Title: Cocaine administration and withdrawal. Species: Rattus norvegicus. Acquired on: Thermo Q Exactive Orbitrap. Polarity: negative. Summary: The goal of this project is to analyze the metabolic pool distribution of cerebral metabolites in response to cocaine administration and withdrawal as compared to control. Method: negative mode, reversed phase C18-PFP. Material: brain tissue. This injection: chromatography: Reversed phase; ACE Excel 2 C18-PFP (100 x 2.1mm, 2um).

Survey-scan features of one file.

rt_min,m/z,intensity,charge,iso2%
5.82,979.4,9.9e3,-,-
5.82,539.6,9.8e3,-,-
5.82,628.6,9.3e3,-,-
5.82,101.0,9.3e3,-,-
5.82,523.3,8.8e3,-,-
5.82,371.2,7.7e3,-,-
5.82,385.2,7.7e3,-,-
5.82,920.1,7.6e3,1,-
5.82,638.6,6.2e3,-,-
5.83,891.8,2.2e4,-,-
5.83,634.2,2.1e4,-,-
5.83,787.7,1.7e4,-,-
5.83,924.5,1.6e4,-,-
5.83,682.7,1.5e4,1,-
5.83,631.5,1.4e4,-,-
5.83,397.4,1.4e4,-,-
5.83,398.6,1.4e4,-,-
5.83,879.9,1.1e4,-,-
5.83,382.7,1.1e4,-,-
5.83,349.5,1.0e4,-,-
5.83,805.3,1.0e4,-,-
5.83,938.2,8.8e3,-,-
5.83,735.9,7.3e3,-,-
5.83,919.0,7.2e3,-,-
5.83,702.6,6.4e3,-,-
5.83,431.3,5.7e3,-,-
5.84,670.8,1.1e4,-,-
5.84,953.2,1.1e4,1,-
5.84,950.7,1.1e4,-,-
5.84,687.7,9.8e3,-,-
5.84,914.9,7.4e3,-,-
5.84,729.7,6.8e3,-,-
5.84,651.8,6.3e3,-,-
5.84,798.2,6.2e3,-,-
5.84,493.6,5.9e3,-,-
5.84,904.7,3.7e4,-,-
5.84,599.6,1.5e4,1,-
5.84,826.1,9.8e3,-,-
5.84,341.3,7.6e3,-,-
5.84,940.4,7.2e3,-,-
